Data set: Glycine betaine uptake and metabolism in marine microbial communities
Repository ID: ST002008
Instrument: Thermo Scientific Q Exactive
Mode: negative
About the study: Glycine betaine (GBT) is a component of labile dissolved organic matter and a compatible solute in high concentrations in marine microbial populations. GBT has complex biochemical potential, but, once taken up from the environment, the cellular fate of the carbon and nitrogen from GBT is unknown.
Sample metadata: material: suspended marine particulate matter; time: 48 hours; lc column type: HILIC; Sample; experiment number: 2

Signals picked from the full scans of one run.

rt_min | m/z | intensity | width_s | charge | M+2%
0.91 | 60.983 | 1.2e6 | 10 | - | -
0.99 | 61.987 | 2.4e6 | 50 | - | -
0.99 | 94.979 | 1.9e6 | 67 | - | -
1.05 | 61.995 | 1.0e7 | 67 | - | -
1.05 | 61.000 | 1.4e6 | 51 | - | -
1.10 | 82.040 | 9.7e5 | 5 | - | -
1.13 | 60.992 | 6.8e8 | 50 | - | -
1.13 | 62.996 | 7.6e6 | 50 | - | -
1.16 | 120.056 | 1.6e6 | 4 | - | -
1.16 | 130.040 | 1.4e6 | 4 | - | -
1.18 | 60.983 | 1.4e6 | 25 | - | -
1.19 | 82.040 | 1.3e6 | 5 | - | -
1.21 | 80.964 | 1.6e6 | 16 | - | -
1.22 | 156.012 | 9.7e6 | 502 | - | -
1.22 | 116.927 | 3.7e6 | 22 | - | -
1.38 | 106.040 | 1.5e7 | 7 | - | -
1.38 | 61.995 | 8.6e6 | 4 | - | -
1.38 | 107.035 | 3.5e6 | 7 | 1 | -
1.38 | 132.056 | 2.2e6 | 8 | - | -
1.38 | 145.051 | 1.3e6 | 4 | - | -
1.38 | 171.067 | 1.1e6 | 5 | - | -
1.38 | 133.051 | 1.0e6 | 9 | - | -
1.38 | 121.051 | 1.0e6 | 8 | - | -
1.38 | 186.078 | 9.9e5 | 4 | - | -
1.46 | 80.964 | 1.5e6 | 55 | - | -
1.47 | 60.983 | 1.4e6 | 9 | - | -
1.50 | 65.013 | 2.2e6 | 4 | - | -
1.50 | 82.040 | 1.2e6 | 5 | - | -
1.52 | 109.040 | 2.1e6 | 6 | - | -
1.52 | 92.024 | 1.0e6 | 6 | - | -
1.52 | 163.062 | 9.3e5 | 6 | - | -
1.54 | 106.040 | 2.1e7 | 6 | 1 | -
1.54 | 107.035 | 3.5e6 | 6 | - | -
1.54 | 132.056 | 2.6e6 | 6 | - | -
1.54 | 91.029 | 2.2e6 | 6 | - | -
1.54 | 120.056 | 1.5e6 | 4 | - | -
1.54 | 130.040 | 1.5e6 | 6 | - | -
1.54 | 145.051 | 1.4e6 | 6 | - | -
1.54 | 171.067 | 1.2e6 | 7 | - | -
1.54 | 105.045 | 1.2e6 | 6 | - | -
